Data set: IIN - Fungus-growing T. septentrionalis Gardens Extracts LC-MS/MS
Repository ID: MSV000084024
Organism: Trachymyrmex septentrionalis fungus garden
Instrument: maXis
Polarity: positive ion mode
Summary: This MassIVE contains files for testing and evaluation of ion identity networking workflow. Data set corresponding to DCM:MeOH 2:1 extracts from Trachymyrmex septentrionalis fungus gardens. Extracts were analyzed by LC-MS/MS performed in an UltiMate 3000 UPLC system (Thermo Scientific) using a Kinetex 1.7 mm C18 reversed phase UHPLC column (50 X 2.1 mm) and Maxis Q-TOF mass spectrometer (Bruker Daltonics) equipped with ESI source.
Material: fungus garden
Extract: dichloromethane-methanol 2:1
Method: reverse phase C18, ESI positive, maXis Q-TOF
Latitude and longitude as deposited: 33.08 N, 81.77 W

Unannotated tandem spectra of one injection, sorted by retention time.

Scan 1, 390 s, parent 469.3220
peak_mz  Relative
119.0804  418
133.0901  339
147.0932  170
161.1235  180
181.1261  168
189.1474  320
207.1705  173
217.1587  329
227.0934  175
229.1875  175
235.1413  168
253.0660  184
290.0529  179
318.1919  284
423.2951  354
423.3256  407
424.2963  264
469.3260  1000

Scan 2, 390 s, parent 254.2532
peak_mz  Relative
95.0706  39
102.0883  84
103.0499  48
114.0913  46
128.0694  53
138.0053  60
144.1389  45
145.1051  104
158.1141  53
172.1637  1000
173.1273  46
173.1423  55
173.1797  167
178.0009  48
179.1098  47
191.1356  46
202.0606  41
206.1614  44

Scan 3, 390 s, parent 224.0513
peak_mz  Relative
125.0187  112
156.9744  101
160.9836  62
167.9903  1000
168.0592  107
169.9613  70
169.9872  318
180.7782  39
207.0220  90
208.0828  77

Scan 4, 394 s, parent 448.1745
peak_mz  Relative
100.8580  93
134.0176  126
157.0013  170
179.0046  196
181.1421  123
190.0699  107
193.1549  149
209.0848  100
250.0658  103
255.0694  104
269.2179  104
283.0861  96
291.1050  120
303.1058  139
363.1645  125
404.1817  1000
405.1906  499
406.2461  94

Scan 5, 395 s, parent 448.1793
peak_mz  Relative
150.0412  116
157.0066  117
157.1049  139
180.0513  178
185.0611  136
209.0305  95
240.1543  135
290.2643  97
326.2403  97
359.1371  120
359.1889  103
387.1087  105
401.1904  117
404.1816  1000
405.1865  170
416.7439  124
446.2786  112
448.1740  800

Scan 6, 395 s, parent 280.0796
peak_mz  Relative
95.0733  42
123.0766  47
135.0261  38
136.0087  45
149.0270  82
151.1411  40
153.9513  41
159.0092  35
166.9861  135
167.0146  34
167.9939  1000
169.0004  113
169.9853  90
179.9939  36
201.0303  41
201.0548  36
238.2449  39
280.0787  141

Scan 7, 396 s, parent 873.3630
peak_mz  Relative
254.1510  10
404.1839  163
405.1753  27
448.1754  1000
449.1791  246
450.1739  90

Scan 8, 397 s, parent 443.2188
peak_mz  Relative
109.0995  205
119.0586  238
127.1449  234
135.0737  182
155.0160  1000
156.0201  239
161.1329  257
172.0471  183
175.1268  281
228.0644  237
251.1788  220
272.0440  225
272.0628  235
287.2068  354
315.2373  318
382.2089  598
427.3472  364
427.3781  349

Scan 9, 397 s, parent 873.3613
peak_mz  Relative
272.0526  13
377.1500  14
382.2094  20
404.1699  194
404.1974  181
404.2668  16
405.1858  65
406.1735  13
407.1968  17
427.3032  12
446.3738  13
448.0420  17
448.1773  1000
448.4645  14
449.1716  172
449.3057  21
450.1860  69
451.1741  15

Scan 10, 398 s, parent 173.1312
peak_mz  Relative
114.0941  34
115.0537  65
116.0636  94
119.0766  54
128.0606  59
129.0682  176
131.0828  1000
132.0857  63
141.0613  22
142.0710  32
143.0818  122
157.0971  41
169.0995  43
173.1336  75

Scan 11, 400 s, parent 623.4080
peak_mz  Relative
269.9383  109
290.9250  102
291.9370  139
323.2000  165
331.9511  121
341.2109  138
351.9609  101
393.9688  309
395.9693  105
413.9756  194
415.9718  140
455.9980  209
475.9906  262
477.9893  473
478.9844  97
540.0046  1000
541.0183  115
558.0167  459

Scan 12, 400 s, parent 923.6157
peak_mz  Relative
246.0502  22
257.1731  22
307.2212  21
323.1962  1000
323.3383  22
324.1955  158
341.2063  939
342.0842  24
342.2078  175
343.2180  45
359.2084  25
448.1760  48
449.1817  41
498.3339  21
718.4461  21
920.5347  23
921.6183  26
922.0217  37

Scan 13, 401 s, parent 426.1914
peak_mz  Relative
100.0404  216
119.0500  212
129.0558  138
145.0445  138
155.0171  1000
185.1289  125
209.1174  122
210.0535  215
211.0952  177
213.1545  123
238.1597  126
249.0912  118
272.0602  304
311.1857  159
355.1489  123
382.2360  162
383.2064  182
408.3318  162

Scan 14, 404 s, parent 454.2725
peak_mz  Relative
119.0842  72
135.0801  196
142.0515  94
145.1049  102
149.1367  86
151.0641  91
151.1130  106
161.0954  81
174.1263  98
201.1777  77
239.1392  1000
240.1510  203
271.2467  117
286.0129  94
306.0414  72
325.0749  74
331.1758  74
394.3002  74

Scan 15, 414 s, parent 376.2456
peak_mz  Relative
102.0894  85
135.0792  63
136.1084  125
146.0301  79
147.0814  79
149.1258  84
166.9853  97
182.1178  79
204.0918  89
260.0784  89
264.1294  148
270.0315  62
303.1222  64
312.2138  63
314.0305  69
316.2289  143
343.2253  64
376.2445  1000

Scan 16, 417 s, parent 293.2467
peak_mz  Relative
95.0897  201
97.1099  93
105.0683  1000
115.9638  75
119.0889  83
121.0988  102
122.0987  111
123.0048  104
124.1198  109
135.1106  80
145.0996  77
149.0230  70
161.0990  184
163.0411  104
176.1069  110
180.0574  120
197.9509  88
243.2058  73

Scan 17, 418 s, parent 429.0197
peak_mz  Relative
139.0750  39
160.0936  37
161.0902  35
167.9935  563
168.9975  92
169.9933  61
182.1023  37
197.1383  37
205.1318  35
234.0394  247
262.0337  1000
263.0351  149
263.1126  37
264.0332  104
294.0776  40
311.2921  147
335.1436  42
383.3025  37

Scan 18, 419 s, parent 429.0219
peak_mz  Relative
102.0223  191
136.0159  94
149.1306  137
151.1332  117
167.9932  146
179.0957  97
192.1175  102
234.9944  90
239.2356  80
262.0311  1000
263.0346  192
267.2175  85
311.2866  194
312.2735  96
325.2987  92
333.1661  81
341.1763  117
359.2162  89

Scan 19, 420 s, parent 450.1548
peak_mz  Relative
96.0419  75
107.0496  63
111.1118  82
117.0186  69
121.0087  83
135.0781  1000
135.1240  72
136.0850  172
163.1466  94
167.9933  184
181.1053  71
260.0184  75
284.0204  108
316.0826  214
365.3858  91
394.0971  57
447.4691  69
450.1500  103

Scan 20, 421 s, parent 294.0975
peak_mz  Relative
124.0241  74
135.0128  100
136.0135  71
166.9805  188
167.9912  1000
168.9983  90
169.9910  95
178.0741  67
187.1544  47
211.0663  74
216.0077  51
216.0748  33
294.0987  181

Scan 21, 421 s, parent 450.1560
peak_mz  Relative
131.0465  96
135.0789  1000
143.0849  156
149.0910  135
164.1032  165
167.9891  128
168.9986  134
186.9163  151
189.1577  153
197.1194  124
208.0365  119
249.0864  125
250.1385  124
261.0914  99
313.1378  96
366.4089  104
375.2538  103
388.3931  118

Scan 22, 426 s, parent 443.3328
peak_mz  Relative
131.0966  113
137.1377  95
153.0565  86
161.0925  79
176.1577  87
183.0644  75
205.1958  97
207.0448  88
232.9887  89
255.2220  94
260.1054  81
277.9979  89
280.0054  104
281.1091  83
281.1947  83
360.0804  91
409.1761  75
443.3336  1000

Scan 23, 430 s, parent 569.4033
peak_mz  Relative
168.0873  86
170.0863  71
193.0651  61
194.0816  57
200.1896  104
213.1236  52
223.1412  71
245.1174  73
282.2798  68
282.2972  71
283.2711  62
325.0982  56
371.2277  60
423.2769  54
447.3419  73
567.1213  61
567.2971  104
569.4005  1000

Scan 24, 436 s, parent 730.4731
peak_mz  Relative
119.1041  142
129.0507  137
147.0661  85
153.1536  94
155.1002  108
184.0745  728
211.1314  423
212.1294  105
229.1418  359
339.1731  272
362.0985  89
373.1981  86
457.2582  159
539.9565  101
685.4100  111
686.4282  105
694.2983  111
730.4676  1000

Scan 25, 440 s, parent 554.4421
peak_mz  Relative
102.0885  83
115.0504  62
123.1165  112
184.1151  49
191.1349  57
235.1983  50
257.1590  49
280.2000  47
283.2061  60
283.2558  370
284.2642  114
332.2189  59
340.3199  1000
341.3157  205
363.1977  58
389.2396  91
464.3695  50
554.4412  104

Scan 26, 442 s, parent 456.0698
peak_mz  Relative
121.1010  178
148.0241  266
149.1293  120
154.0676  153
167.9936  114
175.0338  119
179.9928  517
181.0003  149
182.0125  304
189.1646  98
191.9927  206
203.1806  283
207.0029  1000
255.0909  308
256.1060  108
272.0554  300
289.0816  829
290.0867  125

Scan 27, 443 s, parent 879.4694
peak_mz  Relative
108.0874  65
152.1103  51
159.1106  42
182.1271  50
199.1789  42
203.0600  42
240.1356  52
243.1506  42
283.0971  50
317.2452  52
439.1413  52
441.9998  54
465.3194  42
502.3220  48
581.3537  55
639.3794  42
657.3352  42
879.4721  1000

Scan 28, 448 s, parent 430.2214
peak_mz  Relative
145.0969  348
162.0625  161
191.1396  394
222.0281  216
239.1477  394
241.9381  167
246.9965  256
286.1768  285
307.2058  275
320.1248  380
333.0386  213
335.2259  295
369.0737  157
376.3187  151
397.2070  187
428.2142  305
428.3495  170
430.2258  1000

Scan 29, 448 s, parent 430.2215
peak_mz  Relative
155.0893  711
159.1135  520
161.1360  598
166.0739  947
173.0927  572
191.1000  757
212.1147  888
215.1356  559
216.1765  506
219.0024  546
224.0934  750
307.0350  566
327.1561  566
337.1428  592
393.2946  553
411.3481  513
427.3931  513
430.2159  1000

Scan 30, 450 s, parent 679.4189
peak_mz  Relative
106.0785  43
115.0838  40
155.1101  48
165.0645  42
167.9906  37
172.1710  70
184.0751  84
223.1302  38
255.1638  38
262.2325  37
267.1144  38
314.2648  41
350.2587  44
383.2534  55
429.2068  71
475.0109  38
524.4694  45
679.4172  1000
